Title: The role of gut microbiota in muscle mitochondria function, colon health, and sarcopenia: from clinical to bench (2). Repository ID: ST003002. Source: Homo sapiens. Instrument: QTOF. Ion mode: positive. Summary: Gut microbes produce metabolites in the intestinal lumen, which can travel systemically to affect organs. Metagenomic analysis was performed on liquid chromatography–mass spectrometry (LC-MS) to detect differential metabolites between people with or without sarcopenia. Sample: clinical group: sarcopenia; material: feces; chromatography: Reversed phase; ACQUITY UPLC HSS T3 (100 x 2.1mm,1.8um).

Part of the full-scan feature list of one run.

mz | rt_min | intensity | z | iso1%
241.1 | 2.50 | 4.2e2 | - | -
285.2 | 2.50 | 4.0e2 | - | -
136.1 | 2.50 | 3.8e2 | - | -
367.1 | 2.50 | 2.8e2 | - | -
236.1 | 2.51 | 1.4e3 | - | -
292.1 | 2.51 | 5.3e2 | - | -
234.1 | 2.51 | 4.5e2 | - | -
357.2 | 2.51 | 4.3e2 | - | -
196.1 | 2.52 | 8.8e2 | - | -
178.1 | 2.52 | 7.8e2 | - | -
260.1 | 2.52 | 3.8e2 | - | -
265.2 | 2.53 | 1.2e3 | - | -
303.2 | 2.53 | 1.1e3 | - | -
174.1 | 2.53 | 6.3e2 | - | -
84.1 | 2.53 | 5.1e2 | - | -
127.1 | 2.53 | 4.0e2 | - | -
283.1 | 2.53 | 3.5e2 | - | -
129.0 | 2.53 | 2.9e2 | - | -
79.1 | 2.53 | 2.6e2 | - | -
160.1 | 2.54 | 8.1e2 | - | -
339.0 | 2.54 | 5.6e2 | - | -
251.1 | 2.54 | 5.2e2 | - | -
116.1 | 2.54 | 5.1e2 | - | -
360.2 | 2.54 | 4.1e2 | - | -
292.2 | 2.54 | 3.8e2 | - | -
97.1 | 2.54 | 3.5e2 | - | -
118.1 | 2.54 | 2.8e2 | - | -
382.1 | 2.55 | 1.2e3 | - | -
263.1 | 2.55 | 1.2e3 | - | -
211.1 | 2.55 | 7.0e2 | - | -
95.1 | 2.55 | 4.6e2 | - | -
330.2 | 2.55 | 3.8e2 | - | -
120.1 | 2.55 | 1.0e3 | - | -
346.2 | 2.55 | 4.7e2 | - | -
111.0 | 2.55 | 3.5e2 | - | -
171.1 | 2.56 | 3.3e2 | - | -
153.1 | 2.57 | 8.1e2 | - | -
114.1 | 2.57 | 4.5e2 | - | -
334.2 | 2.57 | 4.2e2 | - | -
279.1 | 2.58 | 1.8e3 | - | -
522.2 | 2.58 | 7.2e2 | - | -
200.1 | 2.58 | 7.1e2 | - | -
284.1 | 2.58 | 6.8e2 | - | -
116.1 | 2.58 | 6.2e2 | - | -
294.1 | 2.58 | 6.0e2 | - | -
359.2 | 2.58 | 5.8e2 | - | -
69.0 | 2.58 | 5.7e2 | - | -
113.1 | 2.58 | 4.4e2 | - | -
127.1 | 2.58 | 4.2e2 | - | -
130.1 | 2.58 | 4.1e2 | - | -
136.9 | 2.58 | 3.9e2 | - | -
176.1 | 2.59 | 1.3e3 | - | -
316.2 | 2.59 | 1.2e3 | - | -
386.2 | 2.59 | 5.7e2 | - | -
154.0 | 2.59 | 3.1e2 | - | -
358.2 | 2.59 | 8.9e2 | - | -
91.0 | 2.59 | 5.0e2 | - | -
179.2 | 2.59 | 4.0e2 | - | -
130.1 | 2.59 | 3.5e2 | - | -
299.2 | 2.59 | 3.3e2 | - | -
465.2 | 2.59 | 3.1e2 | - | -
132.1 | 2.59 | 3.1e2 | - | -
250.1 | 2.59 | 2.8e2 | - | -
85.0 | 2.59 | 2.7e2 | - | -
401.3 | 2.59 | 2.7e2 | - | -
314.2 | 2.60 | 1.4e3 | - | -
266.1 | 2.60 | 8.0e2 | - | -
297.2 | 2.60 | 7.2e2 | - | -
114.1 | 2.60 | 6.8e2 | - | -
328.2 | 2.60 | 5.4e2 | - | -
281.1 | 2.60 | 4.8e2 | - | -
557.1 | 2.60 | 4.7e2 | - | -
213.2 | 2.60 | 3.7e2 | - | -
237.1 | 2.61 | 5.7e2 | - | -
335.1 | 2.61 | 4.8e2 | - | -
86.1 | 2.62 | 2.1e3 | - | -
190.1 | 2.62 | 4.9e2 | - | -
228.1 | 2.62 | 4.8e2 | - | -
227.2 | 2.62 | 2.8e2 | - | -
200.1 | 2.62 | 2.5e2 | - | -
143.0 | 2.63 | 7.9e2 | - | -
286.1 | 2.63 | 7.1e2 | - | -
225.1 | 2.63 | 4.7e2 | - | -
307.1 | 2.64 | 8.7e2 | - | -
382.2 | 2.64 | 6.2e2 | - | -
155.1 | 2.64 | 5.4e2 | - | -
241.1 | 2.64 | 4.3e2 | - | -
167.1 | 2.64 | 3.5e2 | - | -
143.0 | 2.64 | 1.1e3 | - | -
95.0 | 2.64 | 7.1e2 | - | -
210.1 | 2.64 | 4.8e2 | - | -
387.2 | 2.64 | 4.0e2 | - | -
273.1 | 2.65 | 5.7e2 | - | -
293.2 | 2.65 | 3.7e2 | - | -
155.1 | 2.66 | 7.0e2 | - | -
416.2 | 2.66 | 6.4e2 | - | -
89.1 | 2.66 | 4.9e2 | - | -
133.1 | 2.66 | 4.6e2 | - | -
437.1 | 2.66 | 4.1e2 | - | -
127.0 | 2.66 | 3.4e2 | - | -
381.2 | 2.66 | 3.1e2 | - | -
251.2 | 2.66 | 3.0e2 | - | -
309.1 | 2.67 | 3.5e2 | - | -
261.0 | 2.68 | 2.2e3 | - | -
319.2 | 2.68 | 1.2e3 | - | -
153.1 | 2.68 | 8.5e2 | - | -
273.2 | 2.68 | 8.4e2 | - | -
392.2 | 2.68 | 4.8e2 | - | -
373.3 | 2.68 | 4.0e2 | - | -
259.9 | 2.68 | 3.0e2 | - | -
460.3 | 2.69 | 1.2e3 | - | -
169.1 | 2.69 | 6.7e2 | - | -
336.2 | 2.69 | 6.0e2 | - | -
127.1 | 2.69 | 3.6e2 | - | -
143.0 | 2.69 | 3.2e2 | - | -
295.2 | 2.69 | 1.3e3 | - | -
197.1 | 2.69 | 7.6e2 | - | -
482.3 | 2.69 | 5.4e2 | - | -
141.1 | 2.69 | 4.5e2 | - | -
309.2 | 2.69 | 4.3e2 | - | -
94.0 | 2.69 | 3.4e2 | - | -
235.1 | 2.69 | 2.8e2 | - | -
133.0 | 2.69 | 2.5e2 | - | -
328.2 | 2.70 | 6.4e2 | - | -
239.1 | 2.70 | 5.1e2 | - | -
113.0 | 2.70 | 4.0e2 | - | -
91.0 | 2.70 | 3.0e2 | - | -
160.1 | 2.70 | 2.9e2 | - | -
159.1 | 2.71 | 1.1e3 | - | -
222.2 | 2.71 | 1.0e3 | - | -
128.1 | 2.71 | 8.5e2 | - | -
446.3 | 2.71 | 8.2e2 | - | -
451.2 | 2.71 | 6.7e2 | - | -
142.1 | 2.71 | 5.8e2 | - | -
359.2 | 2.72 | 1.3e3 | - | -
170.1 | 2.72 | 4.5e2 | - | -
251.1 | 2.73 | 6.2e2 | - | -
179.2 | 2.73 | 5.3e2 | - | -
292.1 | 2.73 | 3.8e2 | - | -
444.2 | 2.74 | 1.3e3 | - | -
215.1 | 2.74 | 7.9e2 | - | -
255.1 | 2.74 | 4.4e2 | - | -
372.2 | 2.74 | 4.2e2 | - | -
130.2 | 2.74 | 3.9e2 | - | -
264.1 | 2.74 | 1.3e3 | - | -
265.1 | 2.74 | 7.1e2 | - | -
449.2 | 2.74 | 5.4e2 | - | -
132.1 | 2.74 | 4.5e2 | - | -
260.0 | 2.74 | 4.1e2 | - | -
350.2 | 2.74 | 2.5e2 | - | -
288.2 | 2.75 | 9.9e2 | - | -
141.1 | 2.75 | 5.4e2 | - | -
465.3 | 2.75 | 4.5e2 | - | -
167.1 | 2.75 | 4.2e2 | - | -
286.2 | 2.75 | 3.5e2 | - | -
95.1 | 2.75 | 3.4e2 | - | -
152.0 | 2.76 | 1.6e3 | - | -
120.1 | 2.76 | 1.0e3 | - | -
378.1 | 2.76 | 9.8e2 | - | -
323.2 | 2.76 | 4.5e2 | - | -
241.1 | 2.76 | 3.6e2 | - | -
123.1 | 2.76 | 3.1e2 | - | -
210.1 | 2.77 | 1.1e3 | - | -
267.2 | 2.77 | 7.4e2 | - | -
180.1 | 2.77 | 4.9e2 | - | -
134.0 | 2.77 | 4.6e2 | - | -
113.0 | 2.77 | 3.5e2 | - | -
253.1 | 2.78 | 8.8e2 | - | -
281.1 | 2.78 | 8.7e2 | - | -
259.2 | 2.78 | 8.6e2 | - | -
241.1 | 2.78 | 3.6e2 | - | -
155.1 | 2.78 | 3.0e2 | - | -
229.1 | 2.79 | 1.4e3 | - | -
265.1 | 2.79 | 7.8e2 | - | -
301.2 | 2.79 | 6.6e2 | - | -
261.1 | 2.79 | 6.1e2 | - | -
367.2 | 2.79 | 5.5e2 | - | -
81.0 | 2.79 | 4.5e2 | - | -
316.2 | 2.79 | 3.8e2 | - | -
269.1 | 2.79 | 3.4e2 | - | -
465.2 | 2.79 | 1.6e3 | 1 | 23
161.1 | 2.79 | 1.1e3 | - | -
153.1 | 2.79 | 9.0e2 | - | -
151.1 | 2.79 | 7.1e2 | - | -
283.1 | 2.79 | 5.0e2 | - | -
137.0 | 2.79 | 3.7e2 | - | -
339.1 | 2.79 | 3.4e2 | - | -
345.2 | 2.80 | 1.1e3 | - | -
332.2 | 2.80 | 8.0e2 | - | -
213.1 | 2.80 | 7.0e2 | - | -
249.1 | 2.80 | 6.4e2 | - | -
290.1 | 2.80 | 4.5e2 | - | -
597.2 | 2.80 | 3.3e2 | - | -
116.1 | 2.80 | 3.1e2 | - | -
136.1 | 2.81 | 1.1e3 | - | -
130.1 | 2.81 | 1.1e3 | - | -
318.2 | 2.81 | 9.4e2 | - | -
201.1 | 2.81 | 9.0e2 | - | -
367.2 | 2.81 | 6.7e2 | - | -
389.2 | 2.81 | 6.5e2 | - | -
85.1 | 2.81 | 3.3e2 | - | -
127.0 | 2.81 | 3.2e2 | - | -
310.1 | 2.82 | 9.6e2 | 1 | 33
97.1 | 2.82 | 4.2e2 | - | -
93.1 | 2.82 | 3.8e2 | - | -
143.0 | 2.82 | 2.5e2 | - | -
159.0 | 2.83 | 2.3e3 | - | -
196.1 | 2.83 | 2.2e3 | - | -
211.1 | 2.83 | 1.4e3 | - | -
277.2 | 2.83 | 6.2e2 | - | -
340.2 | 2.83 | 5.5e2 | - | -
435.2 | 2.83 | 4.5e2 | - | -
342.2 | 2.83 | 3.7e2 | - | -
113.1 | 2.84 | 5.1e2 | - | -
295.2 | 2.84 | 3.6e2 | - | -
233.1 | 2.84 | 1.7e3 | - | -
102.1 | 2.84 | 4.3e2 | - | -
315.2 | 2.84 | 3.4e2 | - | -
358.2 | 2.85 | 2.0e3 | - | -
302.2 | 2.85 | 1.9e3 | - | -
288.2 | 2.85 | 1.1e3 | - | -
324.2 | 2.85 | 5.8e2 | - | -
246.2 | 2.85 | 5.5e2 | - | -
255.1 | 2.85 | 5.4e2 | - | -
141.1 | 2.85 | 4.5e2 | - | -
91.0 | 2.85 | 3.9e2 | - | -
183.1 | 2.86 | 9.2e2 | - | -
204.1 | 2.86 | 5.4e2 | - | -
379.1 | 2.86 | 3.8e2 | - | -
273.0 | 2.86 | 3.5e2 | - | -
177.0 | 2.86 | 3.0e2 | - | -
146.1 | 2.87 | 5.9e2 | - | -
354.2 | 2.87 | 5.5e2 | - | -
91.1 | 2.87 | 4.9e2 | - | -
127.1 | 2.87 | 4.2e2 | - | -
269.1 | 2.87 | 3.3e2 | - | -
279.1 | 2.88 | 1.3e3 | - | -
307.2 | 2.88 | 7.9e2 | - | -
482.3 | 2.88 | 6.3e2 | - | -
294.2 | 2.88 | 3.1e2 | - | -
308.2 | 2.89 | 1.1e3 | - | -
232.1 | 2.89 | 9.5e2 | - | -
133.0 | 2.89 | 3.4e2 | - | -
278.7 | 2.89 | 1.4e3 | - | -
293.7 | 2.89 | 1.1e3 | - | -
332.2 | 2.89 | 4.3e2 | - | -
495.2 | 2.89 | 4.3e2 | - | -
334.2 | 2.89 | 3.1e2 | - | -
479.2 | 2.89 | 2.7e2 | - | -
490.3 | 2.90 | 6.4e2 | - | -
382.2 | 2.90 | 3.1e2 | - | -
296.1 | 2.91 | 1.6e3 | 1 | 22
191.1 | 2.91 | 1.3e3 | - | -
180.1 | 2.91 | 8.4e2 | - | -
262.1 | 2.91 | 4.0e2 | - | -
159.0 | 2.92 | 1.9e3 | - | -
191.2 | 2.92 | 1.3e3 | - | -
167.1 | 2.92 | 6.2e2 | - | -
256.2 | 2.92 | 5.9e2 | - | -
256.1 | 2.93 | 1.7e3 | - | -
171.1 | 2.93 | 1.2e3 | 1 | 21
169.1 | 2.93 | 1.1e3 | - | -
217.1 | 2.93 | 7.4e2 | - | -
197.1 | 2.93 | 5.7e2 | - | -
310.1 | 2.93 | 4.7e2 | - | -
303.2 | 2.93 | 3.6e2 | - | -
210.2 | 2.94 | 1.5e3 | - | -
331.2 | 2.94 | 5.1e2 | - | -
328.2 | 2.94 | 3.6e2 | - | -
263.1 | 2.94 | 1.7e3 | - | -
308.2 | 2.94 | 1.3e3 | - | -
81.1 | 2.94 | 6.0e2 | - | -
208.1 | 2.94 | 5.0e2 | - | -
165.1 | 2.94 | 4.0e2 | - | -
274.2 | 2.94 | 3.1e2 | - | -
145.0 | 2.94 | 2.9e2 | - | -
116.1 | 2.94 | 2.9e2 | - | -
378.1 | 2.95 | 7.2e2 | - | -
231.2 | 2.95 | 7.1e2 | - | -
230.0 | 2.95 | 5.1e2 | - | -
243.1 | 2.95 | 3.9e2 | - | -
162.1 | 2.96 | 1.0e3 | - | -
225.1 | 2.96 | 7.2e2 | - | -
462.1 | 2.96 | 5.7e2 | - | -
239.1 | 2.96 | 4.3e2 | - | -
266.2 | 2.97 | 1.7e3 | - | -
141.1 | 2.97 | 5.4e2 | - | -
175.0 | 2.97 | 5.0e2 | - | -
269.1 | 2.97 | 4.4e2 | - | -
139.1 | 2.97 | 4.0e2 | - | -
79.1 | 2.97 | 3.7e2 | - | -
93.1 | 2.97 | 3.1e2 | - | -
245.2 | 2.98 | 2.3e3 | - | -
195.1 | 2.98 | 1.9e3 | - | -
156.1 | 2.98 | 6.3e2 | - | -
227.1 | 2.98 | 5.8e2 | - | -
328.2 | 2.98 | 3.5e2 | - | -
132.1 | 2.98 | 2.9e2 | - | -
116.1 | 2.98 | 2.8e2 | - | -
159.0 | 2.99 | 1.9e3 | - | -
209.1 | 2.99 | 7.0e2 | - | -
85.0 | 2.99 | 3.0e2 | - | -
196.1 | 2.99 | 8.1e2 | - | -
249.2 | 2.99 | 7.4e2 | - | -
174.1 | 2.99 | 7.3e2 | - | -
193.2 | 2.99 | 5.3e2 | - | -
91.0 | 2.99 | 4.8e2 | - | -
127.1 | 2.99 | 3.7e2 | - | -
123.0 | 2.99 | 3.4e2 | - | -
304.2 | 2.99 | 3.3e2 | - | -
227.1 | 3.00 | 7.4e2 | - | -
316.2 | 3.00 | 6.1e2 | - | -
107.1 | 3.00 | 2.9e2 | - | -
185.1 | 3.01 | 1.2e3 | - | -
411.2 | 3.01 | 8.4e2 | - | -
207.1 | 3.01 | 7.9e2 | - | -
291.1 | 3.01 | 6.1e2 | - | -
171.1 | 3.01 | 4.2e2 | - | -
235.1 | 3.01 | 3.6e2 | - | -
371.2 | 3.01 | 3.2e2 | - | -
241.0 | 3.01 | 3.1e2 | - | -
111.1 | 3.02 | 4.9e2 | - | -
645.3 | 3.02 | 4.6e2 | - | -
342.2 | 3.02 | 4.5e2 | - | -
283.1 | 3.02 | 4.3e2 | - | -
449.2 | 3.02 | 2.9e2 | - | -
95.1 | 3.03 | 8.2e2 | - | -
153.1 | 3.03 | 7.7e2 | - | -
191.2 | 3.03 | 6.1e2 | - | -
512.3 | 3.03 | 3.9e2 | - | -
82.1 | 3.04 | 2.3e3 | - | -
113.1 | 3.04 | 1.9e3 | - | -
223.0 | 3.04 | 1.6e3 | - | -
229.1 | 3.04 | 9.3e2 | - | -
217.2 | 3.04 | 7.9e2 | - | -
207.1 | 3.04 | 6.7e2 | - | -
114.0 | 3.04 | 6.5e2 | - | -
283.1 | 3.04 | 5.3e2 | - | -
264.1 | 3.04 | 5.2e2 | - | -
109.1 | 3.04 | 5.1e2 | - | -
305.0 | 3.04 | 3.6e2 | - | -
146.1 | 3.04 | 6.4e2 | - | -
402.2 | 3.05 | 2.3e3 | - | -
421.2 | 3.05 | 4.7e2 | - | -
94.0 | 3.05 | 3.8e2 | - | -
416.2 | 3.05 | 3.6e2 | - | -
407.2 | 3.06 | 2.0e3 | - | -
309.1 | 3.06 | 5.1e2 | - | -
143.0 | 3.06 | 3.3e2 | - | -
534.3 | 3.06 | 2.9e2 | - | -
168.1 | 3.07 | 7.1e2 | - | -
214.1 | 3.08 | 1.2e3 | - | -
279.2 | 3.08 | 9.0e2 | - | -
188.1 | 3.08 | 5.3e2 | - | -
184.1 | 3.08 | 5.2e2 | - | -
89.1 | 3.08 | 3.3e2 | - | -
127.0 | 3.09 | 1.7e3 | - | -
168.0 | 3.09 | 7.0e2 | - | -
186.1 | 3.09 | 6.9e2 | - | -
202.0 | 3.09 | 5.7e2 | - | -
285.0 | 3.09 | 5.3e2 | - | -
275.1 | 3.09 | 5.1e2 | - | -
243.0 | 3.09 | 4.7e2 | - | -
247.2 | 3.09 | 4.5e2 | - | -
539.3 | 3.09 | 4.0e2 | - | -
137.0 | 3.09 | 3.7e2 | - | -
330.2 | 3.09 | 1.7e3 | 1 | 20
352.2 | 3.09 | 4.6e2 | - | -
350.2 | 3.10 | 1.0e3 | - | -
269.1 | 3.10 | 4.5e2 | - | -
239.1 | 3.10 | 4.3e2 | - | -
113.1 | 3.10 | 4.2e2 | - | -
91.1 | 3.10 | 4.0e2 | - | -
180.1 | 3.11 | 1.1e3 | - | -
191.2 | 3.11 | 3.9e2 | - | -
311.1 | 3.11 | 3.8e2 | - | -
158.0 | 3.11 | 3.7e2 | - | -
353.1 | 3.11 | 3.6e2 | - | -
84.1 | 3.11 | 3.3e2 | - | -
344.2 | 3.11 | 3.3e2 | - | -
126.0 | 3.11 | 2.7e2 | - | -
225.1 | 3.12 | 1.0e3 | - | -
239.1 | 3.12 | 5.3e2 | - | -
87.0 | 3.12 | 5.1e2 | - | -
81.1 | 3.12 | 4.9e2 | - | -
97.1 | 3.12 | 3.9e2 | - | -
479.2 | 3.12 | 3.5e2 | - | -
93.1 | 3.12 | 3.0e2 | - | -
267.1 | 3.13 | 1.1e3 | - | -
265.1 | 3.13 | 9.6e2 | - | -
227.1 | 3.13 | 7.5e2 | - | -
392.2 | 3.13 | 3.5e2 | - | -
235.1 | 3.13 | 1.5e3 | - | -
229.1 | 3.13 | 1.2e3 | - | -
689.4 | 3.13 | 7.3e2 | - | -
223.1 | 3.13 | 6.8e2 | - | -
238.1 | 3.13 | 6.3e2 | - | -
141.0 | 3.13 | 4.8e2 | - | -
127.1 | 3.13 | 4.2e2 | - | -
137.1 | 3.13 | 3.8e2 | - | -
